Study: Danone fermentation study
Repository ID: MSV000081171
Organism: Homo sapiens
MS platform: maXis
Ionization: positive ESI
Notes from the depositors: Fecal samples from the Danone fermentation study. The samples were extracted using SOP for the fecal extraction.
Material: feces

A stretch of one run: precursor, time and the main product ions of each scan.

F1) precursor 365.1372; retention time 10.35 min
90.9768: 189; 91.9832: 8; 158.9639: 166; 160.9709: 15; 226.9503: 256; 227.9577: 17; 243.0945: 12; 252.8755: 9; 260.8548: 8; 297.2037: 10; 363.1008: 9; 363.1540: 9; 363.2230: 8; 363.2495: 14; 365.1368: 999

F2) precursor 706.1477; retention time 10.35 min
90.9761: 43; 158.9660: 164; 226.9518: 999; 228.9033: 46; 294.9391: 56; 301.9911: 43; 362.9276: 283; 365.1371: 248; 366.1286: 54; 369.1936: 41; 430.9149: 584; 472.3033: 41; 498.9070: 251; 566.8910: 70; 679.4395: 50; 686.1125: 103; 686.4559: 82; 686.5745: 46; 686.8065: 557; 687.1373: 449; 687.4686: 311; 687.7437: 50; 687.8015: 56; 704.1500: 57; 704.4156: 46; 704.4771: 158; 706.1416: 985

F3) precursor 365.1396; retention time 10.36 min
90.9769: 153; 158.9373: 7; 158.9641: 138; 159.9645: 14; 184.8897: 8; 197.9741: 11; 226.9503: 231; 227.9500: 9; 363.2435: 15; 365.1354: 999

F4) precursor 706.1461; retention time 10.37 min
117.0906: 59; 132.9861: 69; 158.9642: 197; 226.9505: 999; 227.9585: 51; 228.9551: 53; 294.9321: 52; 362.9252: 240; 365.1364: 227; 430.9142: 588; 431.9110: 74; 498.8986: 150; 566.8860: 124; 669.4391: 43; 669.9406: 49; 686.1094: 59; 686.4404: 84; 686.8016: 209; 687.1389: 244; 687.4649: 95; 687.7966: 122; 688.1434: 84; 690.4727: 52; 704.1437: 81; 704.3999: 62; 704.4704: 71; 704.5766: 58; 706.1465: 844

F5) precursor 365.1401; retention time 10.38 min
90.9763: 551; 97.1272: 31; 158.9005: 46; 158.9638: 656; 159.9652: 75; 162.9957: 37; 226.9494: 999; 227.0290: 30; 227.9539: 49; 243.0984: 46; 331.9161: 30; 363.2448: 84

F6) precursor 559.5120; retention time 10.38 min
87.0447: 29; 90.9760: 155; 134.9970: 32; 158.9624: 111; 164.2154: 34; 171.0456: 36; 176.0797: 36; 200.9497: 42; 202.9684: 27; 216.9146: 44; 226.9477: 157; 270.9780: 24; 284.9653: 38; 337.1061: 49; 352.9043: 34; 411.2612: 35; 422.8792: 27; 422.9649: 29; 489.9480: 25; 493.3149: 31; 513.3725: 29; 515.3212: 111; 516.3141: 35; 539.3422: 28; 553.6273: 25; 556.5613: 35; 557.3615: 25; 559.5181: 999

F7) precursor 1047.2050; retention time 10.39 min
158.9650: 196; 226.9518: 321; 227.9529: 54; 313.1970: 46; 362.9221: 151; 365.1290: 47; 430.9170: 179; 431.9051: 40; 459.5419: 45; 502.9214: 50; 566.8779: 50; 692.5054: 96; 702.8745: 52; 770.8517: 120; 906.7894: 41; 992.8632: 42; 1002.9707: 42; 1010.6888: 64; 1017.6759: 69; 1018.1489: 54; 1019.0840: 42; 1024.1978: 78; 1025.2474: 59; 1042.7427: 51; 1043.7339: 41; 1044.2247: 50; 1045.2375: 44; 1047.2050: 999

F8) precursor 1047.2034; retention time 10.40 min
158.9605: 122; 226.9509: 458; 228.9513: 46; 230.9873: 51; 294.9406: 68; 298.9745: 46; 310.2667: 41; 362.9223: 68; 430.9128: 122; 437.2890: 41; 483.9522: 45; 566.8856: 71; 635.8765: 39; 702.8774: 53; 704.8608: 79; 741.8823: 51; 767.8097: 41; 770.8480: 54; 915.3058: 41; 1017.6510: 49; 1018.1765: 41; 1023.7141: 77; 1024.1006: 39; 1024.2013: 41; 1024.6832: 43; 1044.2157: 47; 1044.7347: 45; 1047.1976: 999

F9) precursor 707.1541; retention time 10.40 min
158.9627: 74; 200.1250: 36; 226.9530: 98; 362.9330: 31; 365.1360: 87; 430.9037: 30; 437.2013: 31; 686.1074: 44; 686.4774: 32; 686.7991: 120; 687.1353: 148; 687.4622: 97; 687.7989: 32; 704.4662: 93; 704.8332: 38; 704.9719: 31; 705.4684: 999; 705.5463: 56; 705.6506: 53; 707.1478: 209

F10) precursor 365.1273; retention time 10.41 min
90.8797: 41; 90.9755: 581; 91.9828: 57; 92.9785: 39; 116.9911: 32; 158.9634: 693; 159.9648: 87; 161.0171: 36; 176.9721: 64; 184.8813: 36; 226.9523: 999; 228.9498: 33; 231.0934: 38; 252.8576: 32; 297.1114: 32; 336.8180: 52; 362.2549: 32; 363.2218: 71; 363.2493: 84

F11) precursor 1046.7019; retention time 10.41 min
158.9602: 69; 200.9470: 74; 226.9509: 352; 261.1068: 32; 294.9415: 41; 337.0950: 35; 362.9328: 103; 383.2524: 29; 386.2779: 35; 404.9031: 29; 430.8579: 31; 430.9129: 220; 498.9037: 51; 634.8828: 42; 702.8649: 37; 717.5576: 38; 770.8459: 106; 838.8210: 39; 876.4128: 31; 896.7879: 32; 906.8297: 97; 1002.1917: 41; 1017.6884: 47; 1019.2139: 30; 1023.5903: 34; 1023.6993: 50; 1024.2096: 65; 1046.7036: 999

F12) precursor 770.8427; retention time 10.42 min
90.9748: 83; 112.0880: 42; 158.9643: 320; 200.9715: 33; 205.0812: 39; 226.9500: 999; 247.0638: 40; 265.0187: 32; 313.2036: 37; 360.9841: 32; 362.9234: 146; 401.9376: 52; 430.9124: 171; 498.8983: 245; 499.9074: 59; 566.8524: 53; 566.8947: 139; 568.9056: 42; 634.8681: 35; 721.1784: 37; 733.4927: 41; 745.8099: 46; 761.9101: 36; 767.8552: 57; 768.0118: 65; 768.5255: 36; 768.8467: 34; 769.2433: 37

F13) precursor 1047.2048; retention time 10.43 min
158.9660: 63; 200.9473: 33; 216.9247: 36; 226.9519: 292; 281.0255: 27; 362.9258: 117; 383.2720: 41; 387.2123: 51; 391.1966: 29; 430.9120: 134; 498.9001: 55; 579.8594: 29; 634.8951: 32; 770.8505: 54; 774.8829: 26; 901.6569: 33; 906.8272: 77; 993.8409: 27; 1018.6961: 53; 1023.4727: 32; 1023.7125: 31; 1024.1918: 58; 1024.6887: 49; 1025.1990: 33; 1027.6722: 28; 1044.7144: 49; 1044.9690: 46; 1047.2058: 999

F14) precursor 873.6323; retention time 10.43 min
158.9614: 58; 163.0000: 31; 226.9514: 294; 337.1061: 53; 362.9268: 53; 430.9123: 119; 559.5194: 999; 560.5206: 421; 561.5247: 86; 566.8775: 121; 849.5595: 35

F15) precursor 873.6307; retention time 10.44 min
158.9641: 41; 226.9507: 190; 337.1067: 70; 362.9284: 41; 430.9112: 40; 559.5170: 999; 560.5205: 308; 561.5245: 54

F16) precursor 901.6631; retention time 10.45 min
90.9786: 37; 158.9634: 109; 226.9501: 347; 362.9238: 169; 365.1327: 129; 430.9078: 60; 498.8980: 48; 559.3950: 32; 559.5165: 999; 560.5204: 297; 561.5094: 62; 587.5481: 56; 634.8647: 30; 667.0934: 35; 702.8535: 53; 878.6019: 32; 879.1022: 47; 879.9343: 32; 880.2437: 47; 898.3087: 42; 899.2679: 39; 899.6119: 53; 899.9388: 66

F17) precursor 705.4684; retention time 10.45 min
158.9654: 167; 175.1313: 35; 200.1198: 25; 226.9509: 473; 252.8783: 26; 291.2204: 24; 294.9363: 49; 362.9274: 128; 362.9679: 26; 365.1371: 74; 374.7497: 26; 389.2604: 30; 430.9127: 278; 431.9131: 33; 432.9202: 37; 498.8997: 42; 566.8965: 40; 589.3598: 26; 669.4415: 32; 686.4552: 25; 686.8035: 52; 690.1432: 40; 703.3527: 27; 705.4700: 999

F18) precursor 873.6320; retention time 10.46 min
158.9653: 38; 226.9494: 172; 337.1064: 39; 362.9263: 44; 430.9207: 52; 559.5163: 999; 560.5229: 441; 561.5301: 71

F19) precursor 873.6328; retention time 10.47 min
226.9516: 160; 337.1124: 45; 362.9251: 58; 559.5183: 999; 560.5173: 331; 561.5283: 61

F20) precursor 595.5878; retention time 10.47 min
90.9772: 201; 120.9872: 45; 132.9930: 59; 158.9640: 332; 200.9585: 45; 202.8973: 51; 206.1367: 53; 226.9514: 999; 227.9473: 49; 232.9738: 47; 279.0704: 68; 282.2857: 100; 284.2960: 55; 294.9325: 84; 302.9531: 51; 311.3138: 49; 312.3250: 45; 320.8720: 78; 358.9541: 76; 362.9281: 182; 366.1611: 72; 389.8465: 53; 390.9267: 51; 554.9930: 59; 592.4182: 63; 592.6791: 51; 593.3130: 57; 593.4991: 49

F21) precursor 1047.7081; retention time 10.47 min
102.9230: 32; 158.9636: 47; 226.9525: 166; 230.9935: 28; 337.1114: 52; 362.9264: 49; 430.9090: 91; 432.9400: 26; 483.3323: 32; 555.9799: 23; 559.5267: 23; 684.4781: 22; 740.2646: 34; 821.8710: 23; 849.5802: 22; 910.8724: 22; 913.7228: 24; 967.6145: 25; 1018.2130: 26; 1023.7024: 66; 1024.2054: 112; 1024.7025: 53; 1025.2185: 30; 1044.7640: 26; 1045.2379: 56; 1045.5630: 30; 1045.7091: 28; 1047.7175: 999

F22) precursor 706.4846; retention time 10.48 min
81.0329: 19; 158.9655: 37; 226.9514: 122; 247.8317: 9; 294.9370: 13; 305.8726: 11; 362.9257: 30; 365.1380: 31; 366.1350: 10; 430.9167: 103; 431.9159: 17; 434.9511: 12; 498.8941: 24; 686.8030: 17; 690.1299: 17; 703.8171: 21; 704.1511: 18; 704.4919: 40; 704.7450: 13; 704.8352: 11; 704.9561: 21; 706.4828: 999

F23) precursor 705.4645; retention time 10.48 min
81.0327: 24; 158.9649: 149; 215.1467: 24; 226.9521: 456; 255.1599: 42; 261.1734: 29; 294.9380: 26; 298.9737: 35; 305.8683: 30; 362.9229: 172; 365.1364: 105; 430.9116: 346; 467.3139: 26; 498.9018: 154; 566.8907: 55; 644.1234: 24; 690.1260: 36; 690.4676: 34; 690.8101: 25; 692.9310: 27; 698.4549: 25; 703.8080: 36; 705.4682: 999

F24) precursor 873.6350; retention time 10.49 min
158.9645: 53; 162.9995: 35; 226.9520: 285; 337.1000: 51; 362.9298: 65; 430.9102: 88; 498.9071: 47; 559.5174: 999; 560.5224: 397; 561.5270: 86; 566.8822: 88; 870.6161: 59

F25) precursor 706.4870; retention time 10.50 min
117.0921: 12; 158.9630: 36; 200.1265: 9; 226.9521: 133; 294.9408: 11; 362.9295: 27; 365.1403: 45; 380.7447: 14; 430.9142: 77; 432.9183: 11; 438.2884: 9; 496.3254: 12; 498.8860: 13; 566.8967: 13; 687.4700: 18; 703.8071: 10; 704.1512: 22; 704.4758: 35; 704.8316: 18; 704.9677: 23; 706.4869: 999

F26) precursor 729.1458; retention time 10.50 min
158.9664: 71; 226.9516: 154; 252.8767: 36; 255.1592: 41; 391.2174: 38; 596.8720: 44; 683.7574: 47; 685.3390: 52; 685.4389: 999; 686.4374: 548; 687.4208: 36; 687.4699: 34; 698.9536: 53; 705.3939: 47; 705.4733: 277; 705.7212: 36; 705.7990: 201; 706.1481: 617; 706.3292: 31; 706.4830: 483; 706.7397: 45; 706.8196: 188; 707.1596: 135; 707.4873: 63; 725.1860: 44; 725.4908: 39; 725.8320: 53; 727.4706: 393

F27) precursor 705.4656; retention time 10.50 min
90.9781: 35; 158.9637: 212; 226.9522: 724; 227.9564: 33; 229.1458: 36; 362.9261: 63; 365.1383: 205; 430.9126: 313; 438.2642: 52; 498.9038: 138; 561.3687: 45; 638.9647: 33; 667.1359: 35; 687.1683: 33; 695.8613: 35; 701.4612: 40; 701.4983: 36; 703.3448: 40; 705.4694: 999

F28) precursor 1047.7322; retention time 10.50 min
158.9648: 46; 205.1658: 23; 226.9501: 225; 243.9438: 24; 273.1702: 25; 362.9310: 40; 430.9087: 69; 498.8985: 30; 566.8860: 42; 803.5659: 24; 882.4198: 21; 889.4901: 23; 907.5255: 24; 913.6646: 23; 995.1758: 27; 1017.7299: 24; 1018.7010: 24; 1023.6887: 69; 1024.1887: 34; 1024.2838: 23; 1024.6952: 56; 1044.2290: 52; 1044.7294: 48; 1044.9320: 24; 1045.2448: 53; 1045.4706: 28; 1045.7493: 41; 1047.7209: 999

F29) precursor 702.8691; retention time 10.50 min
81.0306: 52; 87.0446: 46; 90.9769: 85; 101.0955: 62; 158.9654: 222; 226.9519: 999; 362.9258: 261; 365.1350: 125; 410.2805: 62; 429.2768: 50; 430.9107: 583; 498.9027: 151; 566.8866: 112; 597.4076: 84; 690.1445: 46; 698.9592: 72; 699.4498: 102; 699.4949: 66; 699.9654: 85

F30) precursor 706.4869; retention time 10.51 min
99.0835: 9; 158.9637: 45; 226.9521: 94; 229.1442: 9; 286.8575: 15; 294.9361: 10; 362.9261: 55; 365.1337: 23; 423.2469: 9; 430.9174: 64; 431.9198: 17; 447.2899: 10; 496.3395: 14; 498.9025: 37; 559.3680: 10; 662.4843: 9; 686.8011: 10; 701.8035: 10; 704.1503: 11; 704.4889: 31; 704.8365: 27; 704.9175: 9; 704.9720: 26; 706.4860: 999
